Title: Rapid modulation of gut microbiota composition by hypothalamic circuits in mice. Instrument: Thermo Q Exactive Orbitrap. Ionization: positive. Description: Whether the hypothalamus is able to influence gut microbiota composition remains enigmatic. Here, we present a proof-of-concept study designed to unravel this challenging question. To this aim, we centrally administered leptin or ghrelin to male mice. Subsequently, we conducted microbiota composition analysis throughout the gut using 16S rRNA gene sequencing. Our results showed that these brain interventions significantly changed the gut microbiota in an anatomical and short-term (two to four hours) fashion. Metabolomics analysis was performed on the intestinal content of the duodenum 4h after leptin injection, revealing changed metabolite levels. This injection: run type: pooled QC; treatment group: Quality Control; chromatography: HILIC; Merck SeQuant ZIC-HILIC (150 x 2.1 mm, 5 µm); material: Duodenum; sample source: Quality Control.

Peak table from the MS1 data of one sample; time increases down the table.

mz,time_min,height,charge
274.201,6.42,5.8e5,-
218.113,6.42,5.2e5,-
774.542,6.42,4.1e5,1
442.352,6.42,2.8e5,-
536.325,6.42,2.7e5,-
462.267,6.42,2.5e5,-
804.589,6.42,2.0e5,-
363.133,6.42,1.7e5,-
201.087,6.42,1.6e5,-
350.207,6.42,1.2e5,-
213.123,6.42,1.1e5,-
547.340,6.42,1.0e5,-
806.603,6.42,9.3e4,-
314.305,6.42,7.5e4,-
159.076,6.42,4.7e4,-
390.300,6.42,2.6e4,-
752.558,6.47,1.4e6,1
428.300,6.47,1.1e6,1
60.045,6.47,7.2e5,-
282.279,6.47,5.7e5,-
200.164,6.47,4.4e5,1
224.095,6.47,4.4e5,-
298.274,6.47,4.2e5,-
72.081,6.47,4.1e5,-
780.589,6.47,3.5e5,1
83.080,6.47,3.4e5,-
142.123,6.47,3.1e5,-
398.290,6.47,2.3e5,-
142.086,6.47,2.0e5,-
184.064,6.47,2.0e5,-
416.337,6.47,1.0e5,-
356.243,6.47,7.5e4,-
412.269,6.47,6.3e4,-
125.107,6.47,5.0e4,-
374.207,6.47,4.3e4,-
318.300,6.47,3.4e4,-
786.599,6.47,3.0e4,-
284.294,6.47,2.6e4,-
157.142,6.53,7.4e5,-
426.284,6.53,2.0e5,-
180.102,6.53,1.1e5,-
790.537,6.58,4.5e5,1
74.060,6.58,2.9e5,-
164.074,6.58,2.6e5,-
782.567,6.58,1.1e5,-
470.384,6.58,8.7e4,-
876.559,6.58,7.5e4,1
81.048,6.58,6.3e4,-
216.159,6.58,4.6e4,-
807.608,6.58,3.2e4,-
156.102,6.58,2.7e4,-
764.522,6.64,1.4e6,1
83.039,6.64,2.8e5,-
400.269,6.64,1.8e5,-
782.603,6.64,1.7e5,1
796.584,6.64,1.4e5,1
217.155,6.70,7.1e5,-
302.305,6.70,3.4e5,1
700.527,6.70,2.7e5,-
728.558,6.70,2.0e5,1
298.114,6.70,2.0e5,-
300.199,6.70,1.8e5,-
144.138,6.70,9.1e4,-
542.293,6.70,7.7e4,-
468.368,6.70,6.1e4,-
110.522,6.70,3.7e4,-
149.107,6.70,3.6e4,-
123.100,6.75,4.7e5,-
370.355,6.75,2.7e4,-
440.337,6.81,5.2e5,1
444.368,6.81,4.8e5,-
83.081,6.81,4.4e5,1
83.065,6.81,2.1e5,-
730.536,6.81,1.9e5,-
730.573,6.81,8.0e4,-
171.076,6.81,6.0e4,-
258.170,6.81,4.3e4,-
438.321,6.81,4.2e4,-
462.266,6.86,7.4e5,1
83.041,6.86,4.8e5,-
533.359,6.86,2.7e5,-
533.380,6.86,1.8e5,-
852.558,6.86,1.1e5,1
83.058,6.91,1.3e6,-
480.278,6.91,1.1e6,1
118.086,6.91,8.7e5,-
536.325,6.91,7.8e5,1
83.081,6.91,4.2e5,1
388.305,6.91,2.8e5,-
384.274,6.91,2.4e5,-
133.330,6.91,2.2e5,-
772.584,6.91,2.0e5,1
519.296,6.91,1.8e5,-
386.289,6.91,1.6e5,-
533.001,6.91,7.6e4,-
226.658,6.91,7.4e4,-
533.661,6.91,7.0e4,-
133.580,6.91,6.4e4,-
82.065,6.91,2.7e4,-
531.310,6.97,7.1e5,-
83.055,6.97,1.9e5,-
550.351,6.97,1.6e5,-
593.333,6.97,1.5e5,-
220.064,6.97,1.1e5,-
514.283,6.97,8.5e4,-
83.045,6.97,4.3e4,-
360.274,7.02,5.4e5,-
72.081,7.02,5.3e5,-
88.076,7.02,5.1e5,-
206.084,7.02,4.1e5,1
192.159,7.02,3.2e5,-
392.254,7.02,2.0e5,-
170.118,7.02,1.7e5,-
99.092,7.02,1.4e5,-
350.207,7.02,1.1e5,-
150.058,7.02,1.0e5,-
880.590,7.02,9.2e4,1
496.272,7.02,7.6e4,-
179.118,7.02,3.9e4,-
174.124,7.08,1.3e6,-
358.222,7.08,9.9e5,-
170.081,7.08,5.9e5,-
83.040,7.08,5.4e5,-
100.112,7.08,5.2e5,-
443.323,7.08,3.3e5,1
547.305,7.08,3.0e5,-
84.044,7.08,1.4e5,-
400.269,7.08,1.3e5,-
489.307,7.08,1.3e5,-
167.154,7.08,1.2e5,-
83.052,7.08,1.1e5,-
388.254,7.08,8.8e4,-
195.149,7.08,8.8e4,-
414.234,7.08,7.9e4,-
306.279,7.08,7.7e4,-
185.165,7.08,6.3e4,-
280.263,7.08,6.1e4,-
159.124,7.08,5.9e4,-
213.123,7.08,5.4e4,-
195.088,7.08,5.1e4,-
87.055,7.08,4.6e4,-
128.107,7.13,1.3e6,-
379.295,7.13,1.2e6,-
346.222,7.13,1.1e6,-
60.045,7.13,1.0e6,-
203.139,7.13,1.0e6,1
104.071,7.13,7.5e5,-
99.080,7.13,6.5e5,-
455.322,7.13,6.0e5,-
156.138,7.13,4.6e5,1
130.050,7.13,3.8e5,-
233.152,7.13,3.3e5,-
60.081,7.13,2.9e5,-
785.581,7.13,2.3e5,-
167.118,7.13,2.1e5,-
195.123,7.13,1.5e5,-
200.164,7.13,1.5e5,-
173.092,7.13,1.5e5,-
226.118,7.13,1.4e5,-
103.955,7.13,1.2e5,-
824.578,7.13,1.1e5,-
432.280,7.13,9.5e4,-
142.086,7.13,9.3e4,-
213.160,7.13,8.8e4,-
87.092,7.13,8.5e4,-
428.250,7.13,8.4e4,-
96.057,7.13,8.1e4,-
181.072,7.13,7.2e4,-
167.056,7.13,7.1e4,-
127.050,7.13,6.7e4,-
181.133,7.13,6.5e4,-
100.077,7.13,5.3e4,-
162.076,7.13,5.2e4,-
109.072,7.13,5.0e4,-
425.337,7.13,3.8e4,-
158.081,7.13,3.3e4,-
146.092,7.18,1.0e6,-
88.076,7.18,1.0e6,-
376.225,7.18,7.6e5,1
144.102,7.18,6.5e5,-
549.320,7.18,5.3e5,1
88.039,7.18,5.1e5,-
202.144,7.18,3.6e5,-
165.102,7.18,2.5e5,-
558.233,7.18,2.5e5,-
85.027,7.18,1.7e5,-
61.029,7.18,1.6e5,-
288.155,7.18,7.1e4,-
83.076,7.18,6.0e4,-
124.112,7.18,4.2e4,-
70.065,7.24,5.3e5,-
332.244,7.24,4.6e5,1
186.149,7.24,4.0e5,-
429.307,7.24,2.9e5,1
356.206,7.24,2.1e5,-
402.285,7.24,1.9e5,-
800.579,7.24,1.6e5,-
364.222,7.24,9.5e4,-
228.196,7.24,9.4e4,-
82.053,7.24,8.4e4,-
499.251,7.24,7.9e4,-
300.201,7.24,7.9e4,-
132.138,7.24,7.7e4,-
174.112,7.24,7.4e4,-
227.175,7.24,7.0e4,-
256.263,7.24,6.6e4,-
199.180,7.24,6.0e4,-
202.090,7.24,5.6e4,-
206.048,7.24,5.4e4,-
107.060,7.24,4.7e4,-
109.022,7.24,4.5e4,-
141.066,7.24,4.3e4,-
185.129,7.24,4.1e4,-
167.093,7.24,4.0e4,-
441.307,7.29,8.2e5,1
812.543,7.29,7.6e5,1
514.160,7.29,7.0e5,-
350.101,7.29,6.2e5,-
158.096,7.29,4.3e5,-
247.165,7.29,3.8e5,-
230.138,7.29,2.6e5,-
838.554,7.29,1.5e5,-
288.191,7.29,1.2e5,-
129.102,7.29,1.0e5,-
332.206,7.29,7.3e4,-
73.084,7.29,3.8e4,-
60.045,7.35,8.5e5,1
83.081,7.35,4.2e5,-
264.126,7.35,1.3e5,-
269.107,7.35,9.5e4,-
138.043,7.40,8.6e5,-
118.123,7.40,7.0e5,-
270.085,7.40,5.5e5,-
220.108,7.40,4.6e5,-
174.149,7.40,2.0e5,-
475.291,7.40,1.8e5,-
369.351,7.40,1.1e5,-
182.154,7.40,8.0e4,-
132.066,7.40,6.5e4,-
170.092,7.40,5.9e4,-
115.050,7.40,5.7e4,-
140.071,7.40,5.5e4,-
148.043,7.46,1.3e6,1
378.238,7.46,7.6e5,-
235.111,7.46,5.4e5,-
112.051,7.46,5.4e5,-
83.041,7.46,4.4e5,-
162.058,7.46,3.5e5,1
152.050,7.46,2.7e5,-
113.034,7.46,1.9e5,-
210.112,7.46,1.9e5,-
99.092,7.46,1.8e5,-
81.042,7.46,1.0e5,-
540.375,7.46,9.9e4,-
760.513,7.46,8.6e4,-
122.060,7.46,7.6e4,-
96.044,7.46,7.5e4,-
372.311,7.46,6.7e4,-
153.102,7.46,6.2e4,-
220.100,7.46,5.8e4,-
95.057,7.46,5.0e4,-
355.284,7.46,5.0e4,-
167.082,7.46,4.5e4,-
182.081,7.46,3.9e4,-
222.097,7.51,1.2e6,-
204.087,7.51,9.2e5,-
302.196,7.51,5.1e5,-
316.284,7.51,4.1e5,-
144.066,7.51,1.8e5,-
126.055,7.51,1.8e5,-
187.108,7.51,1.7e5,-
528.375,7.51,1.4e5,-
514.360,7.51,1.4e5,-
151.087,7.51,1.2e5,-
266.138,7.51,8.9e4,-
115.075,7.51,5.3e4,-
143.118,7.51,4.9e4,-
81.026,7.51,3.8e4,-
502.498,7.51,3.5e4,-
279.079,7.57,3.8e5,-
152.071,7.57,3.5e5,-
514.302,7.57,2.0e5,-
215.139,7.57,1.5e5,-
136.076,7.57,8.1e4,-
81.064,7.57,6.0e4,-
180.102,7.57,5.8e4,-
355.339,7.57,4.2e4,-
86.096,7.62,1.2e6,-
83.063,7.62,1.0e6,-
362.209,7.62,8.4e5,1
374.253,7.62,6.2e5,-
416.300,7.62,5.1e5,-
221.095,7.62,5.0e5,-
342.191,7.62,2.2e5,-
532.293,7.62,1.8e5,-
127.087,7.62,1.6e5,-
586.360,7.62,1.6e5,-
330.191,7.62,1.6e5,-
439.290,7.62,1.5e5,-
128.071,7.62,1.0e5,-
270.133,7.62,1.0e5,-
168.065,7.62,9.4e4,-
172.133,7.62,8.1e4,-
68.050,7.62,6.3e4,-
134.071,7.62,6.3e4,-
166.097,7.62,3.3e4,-
342.238,7.67,9.4e5,1
304.211,7.67,8.5e5,-
415.291,7.67,5.7e5,-
73.076,7.67,5.1e5,-
142.026,7.67,3.4e5,-
304.102,7.67,2.8e5,-
124.076,7.67,1.6e5,-
110.060,7.67,8.3e4,-
89.507,7.67,7.2e4,-
232.167,7.67,7.1e4,-
157.097,7.67,6.4e4,-
604.315,7.67,6.1e4,-
214.144,7.67,5.7e4,-
154.097,7.67,5.2e4,-
116.082,7.67,3.6e4,-
144.102,7.73,8.8e5,-
318.181,7.73,7.4e5,-
88.087,7.73,5.0e5,-
768.553,7.73,2.6e5,-
194.048,7.73,1.6e5,-
159.065,7.73,1.3e5,-
219.136,7.73,1.2e5,-
156.077,7.73,4.5e4,-
88.112,7.78,5.2e5,-
160.139,7.84,1.3e6,-
233.149,7.84,1.0e6,-
160.123,7.84,8.6e5,-
188.128,7.84,7.3e5,-
160.187,7.84,7.0e5,-
297.126,7.84,6.1e5,-
160.078,7.84,5.8e5,-
67.042,7.84,5.3e5,-
413.275,7.84,4.5e5,-
83.081,7.84,4.4e5,-
130.109,7.84,4.0e5,-
204.123,7.84,3.5e5,-
204.087,7.84,3.1e5,-
222.097,7.84,3.1e5,-
317.226,7.84,2.8e5,-
171.149,7.84,2.8e5,-
348.195,7.84,2.6e5,-
76.039,7.84,2.1e5,-
115.087,7.84,2.0e5,-
83.067,7.84,1.5e5,-
371.326,7.84,1.3e5,-
459.263,7.84,1.3e5,-
447.262,7.84,1.3e5,-
159.113,7.84,1.3e5,-
459.317,7.84,1.1e5,-
124.087,7.84,1.0e5,-
159.124,7.84,1.0e5,-
131.533,7.84,9.7e4,-
106.052,7.84,7.8e4,-
526.359,7.84,7.2e4,-
83.048,7.84,7.0e4,-
83.046,7.84,6.6e4,-
92.037,7.84,6.5e4,-
132.077,7.84,6.3e4,-
117.074,7.84,6.1e4,-
120.102,7.84,5.4e4,-
166.123,7.84,5.3e4,-
222.149,7.84,4.9e4,-
105.953,7.84,4.8e4,-
107.060,7.84,4.7e4,-
84.057,7.89,1.1e6,-
110.020,7.89,1.1e6,-
162.140,7.89,1.0e6,-
88.076,7.89,9.7e5,-
206.045,7.89,8.8e5,-
60.045,7.89,8.3e5,-
146.118,7.89,6.3e5,-
160.121,7.89,5.4e5,-
343.295,7.89,4.8e5,-
160.143,7.89,4.7e5,-
394.179,7.89,4.2e5,-
101.060,7.89,3.8e5,-
449.276,7.89,3.2e5,-
352.165,7.89,3.2e5,-
104.107,7.89,2.7e5,-
360.202,7.89,2.4e5,-
225.098,7.89,2.3e5,-
274.176,7.89,2.2e5,-
101.079,7.89,2.1e5,-
141.102,7.89,2.0e5,-
150.058,7.89,1.9e5,-
145.133,7.89,1.8e5,-
62.060,7.89,1.6e5,-
125.071,7.89,1.6e5,-
288.180,7.89,1.6e5,-
354.336,7.89,1.4e5,-
101.071,7.89,1.4e5,-
102.128,7.89,1.4e5,-
201.123,7.89,1.4e5,-
75.100,7.89,1.4e5,-
